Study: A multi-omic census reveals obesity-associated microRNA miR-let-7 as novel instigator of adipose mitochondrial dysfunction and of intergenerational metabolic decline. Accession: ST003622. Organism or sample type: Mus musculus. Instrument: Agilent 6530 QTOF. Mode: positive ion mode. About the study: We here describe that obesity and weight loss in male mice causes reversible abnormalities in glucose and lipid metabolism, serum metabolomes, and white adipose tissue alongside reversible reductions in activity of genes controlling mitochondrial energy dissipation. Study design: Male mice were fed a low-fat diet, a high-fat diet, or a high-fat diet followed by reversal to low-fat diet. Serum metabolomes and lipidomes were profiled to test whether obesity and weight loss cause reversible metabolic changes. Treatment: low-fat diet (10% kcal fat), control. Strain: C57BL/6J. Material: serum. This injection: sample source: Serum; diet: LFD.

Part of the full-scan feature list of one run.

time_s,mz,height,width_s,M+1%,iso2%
568,442.864,7.0e2,4,-,-
568,128.151,6.9e2,1,-,-
568,352.340,8.0e2,3,-,-
568,118.088,6.9e2,4,-,-
568,280.150,9.7e2,2,-,-
568,140.069,8.1e2,9,-,-
568,182.189,7.2e2,6,-,-
568,900.446,7.2e2,9,-,-
569,276.169,7.0e2,4,-,-
569,178.122,1.6e3,17,-,-
569,306.897,1.0e3,7,-,-
570,501.164,1.6e3,7,-,-
570,443.307,1.4e3,8,-,-
570,143.030,2.5e3,8,-,-
570,182.962,1.3e3,3,-,-
570,943.991,1.2e3,12,-,-
570,228.267,1.2e3,4,-,-
570,100.184,1.0e3,8,-,-
570,149.950,8.2e2,3,-,-
570,102.959,8.0e2,8,-,-
570,190.978,1.5e3,5,-,-
571,85.941,1.9e3,8,-,-
571,346.131,9.2e2,7,-,-
571,195.120,8.4e2,3,-,-
571,138.977,1.0e3,9,-,-
571,523.240,9.3e2,3,-,-
571,87.939,8.7e2,7,-,-
571,86.949,8.1e2,4,-,-
571,100.959,3.0e3,8,-,-
571,126.962,1.5e3,6,-,-
571,280.150,1.2e3,4,55,-
571,211.947,1.1e3,5,-,-
571,261.132,9.2e2,7,-,-
571,485.193,8.3e2,5,-,-
571,64.082,8.3e2,3,-,-
572,111.020,4.0e3,7,-,-
572,91.008,3.6e3,9,-,-
572,92.504,3.4e3,3,-,-
572,92.006,2.7e3,3,-,-
572,279.150,2.5e3,8,34,-
572,57.072,7.6e2,3,-,-
572,69.995,3.9e3,9,-,-
572,124.964,2.9e3,9,-,-
572,70.992,2.0e3,4,-,-
572,112.018,1.8e3,8,-,-
572,521.240,1.4e3,8,-,-
572,87.936,7.6e2,6,-,-
572,471.281,7.0e2,4,-,-
572,114.955,9.5e2,4,-,-
573,145.079,1.6e3,4,-,-
573,86.946,7.3e2,2,-,-
573,257.941,1.5e3,5,-,-
573,173.078,1.1e3,11,-,-
573,334.911,1.0e3,4,-,-
573,124.086,9.7e2,7,-,-
573,122.097,9.0e2,2,-,-
573,397.235,7.6e2,3,-,-
573,223.989,3.2e3,11,-,-
573,252.860,1.1e3,4,-,-
573,326.382,7.8e2,2,-,-
574,295.884,1.2e3,6,-,-
574,503.265,1.0e3,7,-,-
574,352.340,8.9e2,4,-,-
574,421.842,7.6e2,5,-,-
574,332.919,1.1e3,4,-,-
574,354.929,7.8e2,6,-,-
574,292.889,7.6e2,4,-,-
574,275.911,1.6e3,6,-,-
574,234.888,9.0e2,5,-,-
575,273.918,3.0e3,3,-,-
575,239.970,7.4e2,3,-,-
575,64.082,7.1e2,7,-,-
575,873.626,7.0e2,6,-,-
575,110.009,3.1e3,5,-,-
575,60.045,2.2e3,14,-,-
575,227.126,1.2e3,7,-,-
575,118.086,1.0e3,5,-,-
575,423.844,7.5e2,4,-,-
575,86.949,7.1e2,3,-,-
575,273.916,3.0e3,5,-,-
575,255.943,1.7e3,6,-,-
575,152.948,8.4e2,3,-,-
575,270.162,8.1e2,5,-,-
576,151.035,2.6e3,7,-,-
576,232.890,1.7e3,4,-,-
576,214.917,1.6e3,4,-,-
576,275.163,7.1e2,2,-,-
576,181.988,1.5e3,9,-,-
576,300.878,8.7e2,4,-,-
576,224.988,8.1e2,7,-,-
576,169.046,7.8e2,6,-,-
576,270.166,7.3e2,4,-,-
576,83.940,7.2e2,16,-,-
576,289.890,2.3e3,4,-,-
576,248.862,8.8e2,4,-,-
576,82.023,8.8e2,6,-,-
577,89.009,9.1e2,7,-,-
577,121.169,7.9e2,16,-,-
577,272.912,7.9e2,6,-,-
577,288.897,7.8e2,5,-,-
577,201.976,7.1e2,5,-,-
577,140.962,3.2e3,7,-,-
577,121.140,1.2e3,8,-,-
577,190.981,8.9e2,5,-,-
578,230.890,2.8e3,7,-,-
578,110.013,2.7e3,2,-,-
578,133.976,1.0e3,3,-,-
578,147.982,9.7e2,3,-,-
578,200.993,8.2e2,3,-,-
579,149.952,1.5e3,10,-,-
579,133.972,1.2e3,6,-,-
580,199.990,1.1e3,3,-,-
580,151.949,8.6e2,5,-,-
581,328.916,1.8e3,8,-,-
581,100.934,1.3e3,12,-,-
581,151.952,8.1e2,8,-,-
581,359.819,7.9e2,3,-,-
582,90.009,3.7e3,18,-,-
582,190.977,9.7e2,6,-,-
582,153.955,8.4e2,7,-,-
582,147.980,7.7e2,2,-,-
582,137.967,7.5e2,4,-,-
582,246.863,4.1e3,8,-,-
582,68.994,2.9e3,17,-,-
582,110.017,2.6e3,4,-,-
583,223.989,1.7e3,12,-,-
583,89.610,8.3e2,17,-,-
583,158.002,2.4e3,4,-,-
583,180.990,2.2e3,7,-,-
583,186.972,2.1e3,7,-,-
583,285.895,1.8e3,5,-,-
583,145.976,1.4e3,1,-,-
583,363.788,8.2e2,4,-,-
583,244.869,7.9e2,5,-,-
584,139.964,4.1e3,16,-,-
584,113.963,2.4e3,16,-,-
584,304.894,1.1e3,4,-,-
584,258.889,1.3e3,3,-,-
584,363.793,8.0e2,6,-,-
584,259.893,7.2e2,13,-,-
584,183.990,3.4e3,16,-,-
584,285.892,1.6e3,3,-,-
584,110.014,1.5e3,2,-,-
584,318.792,7.6e2,6,-,-
585,124.964,8.2e2,6,-,-
585,55.935,9.1e2,9,-,-
585,151.035,8.6e2,7,-,-
585,109.946,2.3e3,14,-,-
586,98.964,9.9e2,10,-,-
586,318.885,1.6e3,3,-,-
586,90.904,1.4e3,3,-,-
586,279.858,1.1e3,3,-,-
586,294.866,9.4e2,1,-,-
586,170.963,9.1e2,2,-,-
586,236.835,7.0e2,2,-,-
586,277.861,2.5e3,3,-,-
586,310.857,9.6e2,2,-,-
586,118.909,9.2e2,2,-,-
586,59.061,8.2e2,3,-,-
587,320.884,8.5e2,3,-,-
587,106.088,7.0e2,6,-,-
587,289.888,1.0e3,2,-,-
588,88.510,1.9e3,17,-,-
588,121.170,9.6e2,11,-,-
588,67.935,8.4e2,13,-,-
588,95.964,6.9e2,3,-,-
588,110.017,1.8e3,14,-,-
588,200.995,1.3e3,15,-,-
588,201.980,9.4e2,2,-,-
588,79.942,7.3e2,6,-,-
588,149.986,3.2e3,19,-,-
588,108.961,2.1e3,18,-,-
588,258.887,1.9e3,7,-,-
588,118.088,1.8e3,7,-,-
588,924.017,7.3e2,14,-,-
588,150.989,7.2e2,6,-,-
588,242.891,7.0e2,2,-,-
589,140.990,1.0e3,10,-,-
589,111.018,7.7e2,10,-,-
589,241.886,2.0e3,5,-,-
589,304.892,1.1e3,11,-,-
589,272.902,7.9e2,8,-,-
589,299.905,7.4e2,3,-,-
590,149.952,1.1e3,8,-,-
590,183.096,1.3e3,4,-,-
590,328.913,1.0e3,4,-,-
590,183.130,8.2e2,3,-,-
590,171.995,8.1e2,6,-,-
591,56.943,1.5e3,18,-,-
591,289.889,7.3e2,2,-,-
591,124.966,6.9e2,2,-,-
591,288.896,9.4e2,9,-,-
592,178.990,7.8e2,15,-,-
593,159.967,1.9e3,14,-,-
593,95.951,7.6e2,4,-,-
594,100.936,9.2e2,2,-,-
594,95.971,9.2e2,3,-,-
594,147.981,8.6e2,5,-,-
594,100.931,7.8e2,4,-,-
595,142.088,8.6e2,4,-,-
595,106.085,8.1e2,7,-,-
595,223.989,1.4e3,5,-,-
597,121.171,1.1e3,9,-,-
597,441.297,7.0e2,3,-,-
597,117.935,1.0e3,12,-,-
598,199.989,1.3e3,5,-,-
598,156.967,1.0e3,19,-,-
599,171.990,1.1e3,2,-,-
